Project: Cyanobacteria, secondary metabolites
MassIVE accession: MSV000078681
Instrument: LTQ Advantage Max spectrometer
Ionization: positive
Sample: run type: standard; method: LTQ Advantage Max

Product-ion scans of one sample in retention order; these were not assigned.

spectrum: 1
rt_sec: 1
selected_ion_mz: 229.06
x: [94.8971, 104.9870, 130.1695, 137.0555, 140.1549, 151.0182, 154.8897, 159.1438, 181.2131, 187.0816, 201.1916, 206.0145, 211.1456]
intensity: [10, 23, 23, 8, 7, 100, 8, 8, 4, 10, 6, 14, 25]

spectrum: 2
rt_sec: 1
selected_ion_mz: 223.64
x: [81.0167, 95.0779, 96.9783, 98.9469, 108.0422, 111.0544, 123.1356, 125.0734, 134.9855, 139.0308, 140.1211, 145.1171, 152.9816, 165.0832, 166.9471, 168.1200, 176.7979, 178.1599, 179.1729, 180.0983, 182.1558, 200.1918, 200.8869, 205.1189, 206.1609]
intensity: [8, 5, 9, 4, 4, 4, 4, 19, 5, 14, 9, 19, 7, 5, 10, 25, 8, 7, 8, 7, 5, 20, 100, 55, 9]

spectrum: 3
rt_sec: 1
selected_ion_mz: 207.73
x: [80.9940, 94.9374, 104.9577, 107.1005, 123.0511, 124.1126, 128.1003, 133.0945, 136.1814, 136.9034, 146.0012, 148.1096, 149.0665, 151.0056, 151.9700, 160.8966, 164.9351, 179.0812, 180.0388, 185.0018, 189.2058, 190.0984, 201.8590, 206.1216]
intensity: [5, 5, 24, 4, 13, 5, 12, 11, 5, 8, 5, 41, 16, 20, 14, 14, 8, 35, 35, 100, 48, 17, 12, 7]

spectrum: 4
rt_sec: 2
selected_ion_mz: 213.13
x: [71.0908, 106.9827, 136.9877, 138.9198, 141.1347, 149.1489, 177.1473, 185.2189, 195.0795, 208.8756]
intensity: [7, 5, 4, 8, 6, 24, 33, 8, 100, 4]

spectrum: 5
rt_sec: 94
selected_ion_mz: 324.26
x: [191.9643, 202.1321, 260.1447, 266.0570, 270.0583, 288.2138, 295.9104, 306.0570, 307.0585]
intensity: [15, 13, 6, 4, 6, 6, 5, 100, 9]

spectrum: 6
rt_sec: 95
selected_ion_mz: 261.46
x: [112.9827, 114.1349, 138.9431, 145.0199, 146.9675, 157.9673, 166.9464, 176.9819, 187.9287, 189.0703, 193.0745, 201.0493, 203.1657, 206.1331, 215.1022, 217.1269, 225.2488, 233.0767, 234.0292, 234.8273, 238.8276, 243.1071, 243.8469, 246.9800, 250.0314, 251.0379, 252.7173, 258.1720]
intensity: [14, 8, 17, 5, 47, 6, 6, 8, 25, 22, 8, 23, 31, 6, 18, 48, 16, 76, 11, 6, 69, 100, 19, 29, 23, 17, 18, 10]

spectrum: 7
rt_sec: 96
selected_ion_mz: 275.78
x: [122.8870, 129.0114, 133.8937, 156.1920, 188.0021, 192.9764, 195.1134, 204.9144, 214.9316, 216.2029, 217.2330, 219.1749, 230.1507, 233.1283, 245.0460, 246.8713, 251.8428, 252.9337, 258.3071, 259.8724, 270.8771]
intensity: [9, 12, 10, 8, 75, 10, 11, 14, 24, 6, 12, 7, 36, 11, 5, 32, 4, 100, 15, 9, 23]

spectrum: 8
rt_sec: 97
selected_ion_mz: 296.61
x: [98.8685, 116.1376, 135.0856, 154.9856, 158.9963, 160.9664, 168.9790, 181.1359, 182.9889, 203.2507, 205.1973, 222.0983, 227.8237, 230.7605, 232.0065, 251.1381, 260.2679, 261.1280, 262.8348, 265.1223, 266.9435, 268.8599, 271.9562, 277.8989, 278.8981, 282.9590, 286.1383, 286.9675]
intensity: [6, 5, 5, 7, 14, 6, 5, 9, 10, 5, 5, 26, 17, 20, 16, 15, 54, 8, 8, 7, 5, 100, 9, 35, 12, 6, 51, 10]

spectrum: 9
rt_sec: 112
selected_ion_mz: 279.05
x: [149.0256, 204.1733, 204.8905]
intensity: [29, 20, 100]

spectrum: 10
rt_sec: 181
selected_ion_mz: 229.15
x: [72.0889, 81.0851, 95.0239, 105.0204, 108.1296, 130.1149, 131.1018, 140.1292, 141.0478, 144.9956, 150.9297, 156.1401, 160.9987, 168.9461, 179.1603, 185.1932, 191.1916, 193.1462, 200.8966, 211.2004, 212.1359, 217.9793]
intensity: [7, 10, 7, 23, 11, 29, 5, 15, 11, 19, 100, 7, 8, 12, 6, 7, 10, 9, 6, 35, 4, 9]

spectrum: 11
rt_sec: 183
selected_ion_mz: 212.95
x: [97.0701, 107.1124, 111.1246, 113.1521, 131.1562, 137.1336, 149.0755, 154.8752, 157.1492, 168.9651, 171.1636, 176.9408, 191.0270, 195.0422, 208.7804]
intensity: [4, 12, 5, 9, 7, 8, 28, 9, 8, 8, 8, 21, 9, 100, 8]

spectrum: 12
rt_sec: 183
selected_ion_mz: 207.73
x: [94.0910, 95.8856, 105.1382, 111.1293, 122.8462, 125.1596, 133.1202, 136.0664, 139.0538, 147.1496, 148.1296, 149.0685, 152.0163, 161.0957, 164.1036, 171.1783, 174.9916, 175.9568, 178.9426, 180.2077, 184.8451, 186.9488, 189.0651, 190.1350, 192.0585, 193.0415, 201.1315, 202.2292]
intensity: [7, 5, 14, 16, 57, 13, 16, 13, 13, 19, 90, 7, 75, 16, 22, 11, 5, 20, 19, 18, 100, 8, 49, 41, 7, 11, 8, 17]

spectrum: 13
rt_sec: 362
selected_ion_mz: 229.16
x: [99.0176, 104.9362, 151.0299, 155.0798, 155.8897, 158.9392, 186.9695, 195.1354, 197.0265, 211.0318, 220.2308]
intensity: [7, 14, 100, 6, 6, 8, 8, 4, 5, 21, 7]

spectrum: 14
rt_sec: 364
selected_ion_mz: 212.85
x: [82.9781, 94.9502, 97.0790, 101.0234, 111.0996, 112.0017, 120.9914, 127.1290, 128.1350, 129.1226, 134.8369, 141.0081, 142.1266, 152.9588, 157.1795, 163.0860, 171.1308, 177.1993, 181.1032, 184.9131, 190.0661, 194.9527, 209.0175]
intensity: [7, 6, 41, 7, 7, 6, 14, 5, 4, 5, 6, 8, 6, 33, 7, 7, 23, 35, 13, 50, 7, 100, 19]

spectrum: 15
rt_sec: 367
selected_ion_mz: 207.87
x: [104.8651, 109.1180, 110.8414, 121.9826, 135.1358, 137.1583, 138.0683, 140.1147, 148.0601, 150.8074, 152.0015, 162.0265, 180.1967, 185.0087, 190.0564, 191.0463, 200.0586]
intensity: [41, 29, 6, 6, 6, 19, 8, 14, 100, 8, 89, 12, 44, 89, 64, 39, 5]

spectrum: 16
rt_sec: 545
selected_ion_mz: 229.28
x: [95.1174, 99.0045, 105.1458, 107.8814, 130.0899, 135.1260, 147.1270, 150.9900, 155.0530, 173.1053, 186.1083, 200.9402, 211.0786]
intensity: [5, 4, 18, 9, 23, 6, 8, 100, 8, 20, 7, 4, 29]

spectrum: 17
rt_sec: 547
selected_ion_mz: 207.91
x: [78.9816, 105.0595, 128.1591, 137.1749, 145.1815, 147.9859, 150.0923, 151.9126, 162.1837, 163.0276, 180.0214, 185.1396, 190.0325, 203.0789, 205.7920]
intensity: [13, 75, 48, 6, 16, 70, 9, 87, 14, 11, 52, 100, 57, 19, 29]

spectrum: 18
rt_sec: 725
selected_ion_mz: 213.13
x: [85.0786, 96.9032, 131.0624, 135.0995, 149.1484, 177.0643, 181.1311, 185.1166, 195.0348, 204.1753, 205.2589]
intensity: [4, 9, 5, 5, 12, 8, 7, 8, 100, 9, 5]

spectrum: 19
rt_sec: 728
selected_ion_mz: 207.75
x: [81.0205, 105.0488, 107.0795, 109.1106, 121.0613, 133.1643, 133.9118, 135.1315, 137.0671, 144.9351, 146.0737, 147.0684, 148.0448, 151.0884, 151.8589, 156.9798, 164.0983, 170.8849, 176.0291, 189.1179, 190.1948, 191.9376, 194.8364, 198.1369]
intensity: [20, 5, 7, 28, 17, 11, 4, 16, 5, 19, 38, 30, 34, 10, 26, 29, 14, 6, 5, 100, 29, 10, 22, 19]

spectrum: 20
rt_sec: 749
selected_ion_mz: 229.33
x: [102.9572, 105.0873, 107.9711, 118.9815, 130.0265, 140.1233, 142.9479, 147.1396, 151.0375, 152.0598, 161.1481, 168.8294, 176.9998, 211.0398, 212.9192, 223.8631]
intensity: [11, 17, 26, 8, 40, 9, 6, 8, 100, 5, 11, 5, 7, 45, 11, 14]

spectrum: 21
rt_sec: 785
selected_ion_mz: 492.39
x: [164.9955, 203.9927, 205.2557, 214.0642, 234.0800, 274.1808, 275.2733, 289.0499, 293.2661, 330.2198, 356.1194, 377.1501, 378.2937, 394.0255, 400.3508, 410.3091, 411.2857, 428.2579, 429.2626, 438.3040, 439.4303, 446.3229, 447.3472, 456.2892, 457.4230, 464.2672, 465.3338, 474.1829]
intensity: [9, 5, 5, 5, 7, 40, 7, 6, 15, 17, 8, 26, 6, 5, 5, 20, 7, 100, 36, 33, 7, 20, 6, 71, 16, 28, 7, 22]

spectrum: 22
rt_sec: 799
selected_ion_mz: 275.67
x: [88.0324, 116.0319, 128.0618, 164.1145, 181.2313, 188.0206, 197.1732, 201.8111, 213.9988, 216.2239, 229.0901, 233.1075, 239.1928, 247.1779, 252.9417, 257.1871, 267.3047, 273.9575]
intensity: [39, 100, 8, 6, 9, 48, 8, 8, 4, 13, 18, 5, 20, 24, 9, 26, 19, 19]

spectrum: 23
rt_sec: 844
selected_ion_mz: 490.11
x: [217.9432, 422.2584, 440.2437, 458.1723, 472.2075]
intensity: [7, 6, 11, 100, 39]

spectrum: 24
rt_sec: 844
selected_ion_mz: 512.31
x: [368.1191, 476.3172, 494.3005, 495.2627]
intensity: [23, 4, 100, 25]

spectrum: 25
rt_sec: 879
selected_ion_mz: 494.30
x: [379.1733, 458.2231, 462.2495, 463.2870, 464.3564, 476.2865, 477.2371]
intensity: [4, 7, 90, 19, 6, 100, 24]

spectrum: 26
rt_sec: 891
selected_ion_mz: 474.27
x: [202.0162, 203.0311, 205.2354, 219.9673, 223.2345, 313.7159, 368.2647, 386.1884, 424.2952, 442.1484, 456.1034]
intensity: [6, 5, 6, 9, 16, 5, 6, 5, 17, 100, 60]

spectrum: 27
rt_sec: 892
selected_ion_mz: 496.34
x: [381.2180, 382.2595, 430.3893, 458.3681, 464.2112, 465.2558, 466.3378, 478.1759, 479.3470]
intensity: [6, 4, 6, 5, 26, 5, 9, 100, 27]

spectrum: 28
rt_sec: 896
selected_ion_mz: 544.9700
x: [199.8831, 312.0671, 453.3186, 454.0769, 471.5624, 508.4656]
intensity: [5, 100, 6, 68, 24, 10]

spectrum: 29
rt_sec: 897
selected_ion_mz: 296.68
x: [95.1014, 120.8922, 169.9523, 180.9719, 194.9976, 197.1918, 198.2125, 214.9749, 221.1049, 222.2469, 251.2655, 265.2944, 275.7598, 278.1748, 279.1577, 280.2334, 281.2075, 290.0362]
intensity: [77, 28, 11, 37, 17, 40, 31, 16, 57, 58, 27, 25, 37, 84, 100, 23, 59, 47]

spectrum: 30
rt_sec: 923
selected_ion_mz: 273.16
x: [119.0569, 139.1327, 147.0534, 173.1393, 185.1172, 196.9509, 201.2229, 203.1493, 205.0142, 212.8885, 214.9740, 217.2399, 222.9231, 226.8185, 227.9829, 237.1671, 238.1039, 241.1836, 243.1614, 245.1982, 252.9496, 255.2001]
intensity: [6, 6, 16, 5, 9, 15, 21, 12, 11, 7, 10, 16, 13, 20, 8, 16, 7, 10, 6, 5, 21, 100]

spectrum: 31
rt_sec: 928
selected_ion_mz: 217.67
x: [66.8831, 81.0603, 95.0020, 106.9810, 108.8424, 111.0449, 129.0321, 130.0145, 133.1773, 135.0816, 136.1078, 146.9911, 148.0998, 155.0380, 157.1193, 161.1482, 173.1505, 175.0037, 181.0311, 185.8703, 188.2033, 188.9616, 189.9194, 194.8514, 199.1819, 199.8084, 201.1188, 203.1113]
intensity: [9, 24, 34, 13, 14, 24, 31, 55, 5, 16, 6, 100, 11, 64, 6, 58, 50, 15, 7, 10, 6, 17, 34, 15, 57, 9, 37, 35]

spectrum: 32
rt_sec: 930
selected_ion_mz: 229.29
x: [82.9892, 88.0480, 94.0712, 105.0033, 108.0483, 139.9965, 150.9867, 152.0574, 159.0647, 169.1136, 173.0763, 187.0649, 187.9986, 197.1446, 199.1928, 201.1060, 208.9989, 211.2356, 217.1124]
intensity: [13, 9, 4, 21, 50, 4, 100, 7, 5, 7, 28, 5, 7, 10, 23, 6, 9, 32, 9]

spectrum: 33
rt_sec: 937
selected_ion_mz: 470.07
x: [200.0140, 230.2234, 238.1001, 248.1640, 266.1319, 284.1171, 314.0795, 384.2240, 392.1922, 402.3673, 416.3773, 420.1429, 438.0879, 452.1124]
intensity: [6, 6, 11, 6, 10, 28, 5, 6, 5, 4, 8, 5, 100, 30]

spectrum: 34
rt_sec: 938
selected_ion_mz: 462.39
x: [203.9846, 244.1503, 263.3064, 278.2735, 300.2133, 347.1240, 364.1156, 380.2422, 381.3846, 390.4338, 398.2416, 399.3145, 408.2975, 409.3349, 416.2841, 417.2578, 426.2909, 427.2706, 434.3607, 435.3356, 444.1958, 445.1371]
intensity: [5, 12, 8, 4, 7, 9, 8, 33, 9, 5, 100, 23, 26, 7, 14, 4, 51, 10, 36, 4, 16, 5]

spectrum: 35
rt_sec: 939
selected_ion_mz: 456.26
x: [388.2145, 406.0792, 420.0928, 424.0956, 438.0455]
intensity: [11, 11, 5, 100, 39]

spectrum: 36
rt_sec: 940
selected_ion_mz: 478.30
x: [279.2689, 402.3851, 424.3597, 432.2512, 433.3450, 442.2687, 443.3806, 460.3332, 461.4151]
intensity: [4, 7, 8, 17, 5, 100, 22, 26, 5]

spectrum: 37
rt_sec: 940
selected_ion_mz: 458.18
x: [390.1764, 408.1737, 426.1877, 440.1538]
intensity: [8, 15, 100, 46]

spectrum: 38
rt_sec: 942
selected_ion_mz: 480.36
x: [279.2471, 402.2449, 424.3263, 433.7725, 434.4156, 442.2927, 443.3074, 444.2462, 448.2220, 462.3276, 463.3133]
intensity: [9, 5, 6, 5, 13, 100, 32, 16, 5, 57, 7]

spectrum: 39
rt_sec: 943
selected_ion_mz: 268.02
x: [94.9159, 109.0882, 122.0005, 151.8182, 153.9781, 155.1598, 169.2011, 194.1131, 207.1732, 218.2183, 222.0961, 236.1820, 239.7267, 250.2339, 252.2881, 254.0186, 254.7772, 256.8142, 258.2090]
intensity: [13, 8, 8, 22, 5, 4, 17, 5, 4, 17, 11, 100, 20, 42, 20, 26, 27, 41, 5]

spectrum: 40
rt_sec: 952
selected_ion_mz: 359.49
x: [185.1865, 192.2111, 230.8673, 236.0778, 239.2522, 249.2072, 255.2443, 276.8732, 303.1584, 311.3621, 315.2101, 330.1776, 332.2539, 335.1891, 337.3109, 341.2760, 342.2838, 351.1815]
intensity: [43, 6, 4, 5, 12, 7, 6, 11, 9, 13, 4, 6, 11, 4, 4, 100, 34, 8]

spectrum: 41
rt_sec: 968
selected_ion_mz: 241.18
x: [91.0308, 132.1649, 145.1234, 155.1933, 161.0949, 170.9795, 172.9365, 177.1647, 187.2236, 190.8874, 196.9540, 199.1317, 199.9401, 204.9713, 213.0854, 214.1156, 223.0674, 224.8880, 238.2739]
intensity: [24, 21, 23, 30, 36, 17, 7, 24, 21, 8, 12, 67, 50, 32, 26, 54, 64, 49, 100]

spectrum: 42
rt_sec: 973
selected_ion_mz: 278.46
x: [107.0684, 123.9997, 139.9358, 142.1423, 149.0493, 152.0319, 153.9457, 167.9243, 170.0659, 172.0068, 177.1595, 187.1272, 194.9100, 196.1450, 200.2124, 206.1361, 209.1619, 211.2704, 213.9025, 218.2125, 222.1845, 223.2375, 242.9202, 250.1336, 259.8796, 261.0410, 262.9740, 269.2258]
intensity: [7, 5, 8, 30, 26, 11, 8, 22, 31, 100, 31, 49, 20, 39, 16, 23, 9, 24, 12, 17, 25, 17, 76, 9, 19, 79, 40, 10]

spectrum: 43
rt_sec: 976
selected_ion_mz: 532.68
x: [352.2223, 459.2416, 472.0271, 474.2889, 494.2931, 495.3412, 496.3205, 497.3874, 514.1896]
intensity: [6, 5, 4, 4, 100, 24, 98, 25, 7]

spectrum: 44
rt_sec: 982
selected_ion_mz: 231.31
x: [95.0574, 115.0514, 119.0134, 127.0682, 131.0792, 149.0901, 157.1478, 160.0814, 162.8218, 170.1135, 175.1442, 176.8709, 185.1530, 187.1312, 190.2430, 195.1797, 196.1054, 198.7613, 214.2207, 214.9873, 217.0545, 218.9050, 228.2666]
intensity: [43, 21, 14, 17, 13, 34, 35, 10, 100, 17, 63, 23, 38, 19, 8, 21, 19, 79, 10, 10, 41, 21, 34]

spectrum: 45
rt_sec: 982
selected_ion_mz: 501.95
x: [209.9053, 225.0467, 300.9355, 321.6935, 366.2664, 367.3010, 374.1583, 393.3399, 398.3842, 399.4086, 420.8629, 442.3131, 443.4830, 444.3681, 452.0507, 456.0999, 457.4382, 464.1157, 465.3600, 466.5192, 469.3738, 470.3178, 473.5466, 474.4706, 484.3302, 486.3491, 487.5508, 494.1565]
intensity: [41, 28, 24, 11, 9, 9, 28, 10, 40, 34, 15, 55, 45, 12, 44, 79, 10, 42, 35, 28, 21, 35, 36, 25, 100, 15, 21, 13]

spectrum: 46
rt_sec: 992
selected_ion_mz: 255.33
x: [88.0080, 97.0509, 109.1018, 121.0650, 126.8715, 135.1355, 145.1885, 153.0760, 155.0898, 163.1785, 166.9934, 169.1108, 177.0743, 187.1792, 195.1110, 205.1502, 219.1716, 223.1988, 237.0500, 240.9096, 245.7316]
intensity: [23, 33, 7, 6, 74, 4, 4, 8, 15, 11, 5, 4, 70, 46, 4, 81, 5, 90, 100, 19, 6]

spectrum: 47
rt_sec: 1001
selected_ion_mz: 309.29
x: [105.0324, 133.0106, 159.1066, 165.9435, 170.7993, 173.0969, 179.1191, 180.9679, 186.9545, 205.1343, 223.1892, 225.0221, 235.2296, 246.9818, 249.2055, 251.2473, 253.1473, 271.1142, 272.7676, 277.2027, 279.3327, 291.3560, 303.2256]
intensity: [10, 18, 7, 11, 22, 10, 10, 10, 5, 21, 23, 15, 11, 19, 13, 11, 30, 44, 8, 17, 14, 100, 16]

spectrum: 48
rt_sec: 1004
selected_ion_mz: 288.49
x: [87.9730, 105.9935, 107.0098, 119.1537, 158.9039, 174.9298, 220.8771, 227.1962, 255.9692, 270.2281, 282.7845]
intensity: [51, 100, 6, 4, 24, 14, 60, 51, 4, 21, 4]

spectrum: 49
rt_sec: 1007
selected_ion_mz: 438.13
x: [129.9911, 146.0381, 163.9147, 182.0277, 184.0054, 200.1880, 202.1223, 232.0910, 248.0502, 277.9874, 296.2450, 310.1426, 324.1572, 342.2707, 352.3993, 370.3940, 381.9041, 384.4325, 388.2571, 402.3616, 406.1324, 408.3794, 420.2137, 428.2635]
intensity: [5, 5, 8, 11, 18, 5, 10, 5, 5, 11, 8, 100, 6, 8, 11, 14, 5, 13, 32, 35, 90, 8, 25, 6]

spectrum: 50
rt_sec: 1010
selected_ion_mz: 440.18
x: [184.0898, 185.8802, 234.0542, 280.1481, 298.1452, 311.3614, 312.2609, 342.1900, 352.3041, 354.2040, 362.3133, 365.2102, 370.4204, 384.2971, 386.4671, 390.2599, 402.2427, 404.4235, 407.4072, 408.2826, 422.1451, 424.2484]
intensity: [8, 12, 7, 10, 10, 10, 34, 5, 10, 4, 5, 4, 5, 11, 5, 16, 10, 5, 16, 100, 24, 5]

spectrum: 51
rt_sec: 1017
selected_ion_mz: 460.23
x: [202.0484, 202.9936, 410.2114, 424.4004, 426.2148, 428.2501]
intensity: [5, 4, 4, 13, 10, 100]
